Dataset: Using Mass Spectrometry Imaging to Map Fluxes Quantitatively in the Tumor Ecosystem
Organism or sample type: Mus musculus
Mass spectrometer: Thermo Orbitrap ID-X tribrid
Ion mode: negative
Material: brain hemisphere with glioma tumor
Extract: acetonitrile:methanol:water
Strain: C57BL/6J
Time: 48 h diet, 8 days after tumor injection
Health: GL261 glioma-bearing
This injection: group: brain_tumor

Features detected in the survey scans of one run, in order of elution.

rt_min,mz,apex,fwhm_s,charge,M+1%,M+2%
14.14,91.040,4.9e3,56,-,-,-
14.14,121.041,3.6e3,214,-,-,-
14.14,116.035,2.2e3,84,-,-,-
14.14,111.020,1.9e3,34,-,-,-
14.14,162.960,1.6e3,28,-,-,-
14.17,116.928,1.3e4,28,-,-,-
14.17,194.906,1.1e4,24,-,-,-
14.17,75.009,3.0e3,22,-,-,-
14.17,88.988,2.5e3,18,-,-,-
14.17,117.929,1.8e3,24,-,-,-
14.17,86.025,1.7e3,30,-,-,-
14.20,123.902,7.8e3,32,-,-,-
14.20,83.025,5.6e3,24,-,-,-
14.20,173.496,4.0e3,22,-,-,-
14.20,107.934,2.8e3,10,-,-,-
14.20,200.953,2.6e3,64,-,-,-
14.20,118.009,2.1e3,22,-,-,-
14.20,116.072,2.0e3,30,-,-,-
14.20,111.009,2.0e3,38,-,-,-
14.20,95.025,1.5e3,18,-,-,-
14.24,95.980,7.8e3,34,-,-,-
14.24,98.025,5.7e3,38,-,-,-
14.24,93.000,4.8e3,10,-,-,-
14.24,97.041,2.4e3,16,-,-,-
14.24,120.972,2.3e3,32,-,-,-
14.24,188.939,1.8e3,44,-,-,-
14.24,87.045,1.8e3,12,-,-,-
14.24,582.822,1.5e3,18,-,-,-
14.27,133.014,6.0e3,10,-,-,-
14.27,96.977,5.9e3,56,-,-,-
14.27,93.019,5.8e3,18,-,-,-
14.27,122.967,2.1e3,38,-,-,-
14.30,94.993,2.4e4,32,-,-,-
14.30,144.975,7.2e3,16,-,-,-
14.30,166.054,7.2e3,74,-,-,-
14.30,116.959,3.5e3,20,-,-,-
14.30,135.045,3.2e3,46,-,-,-
14.30,88.988,2.8e3,14,-,-,-
14.30,142.051,2.3e3,28,-,-,-
14.30,74.991,2.3e3,34,-,-,-
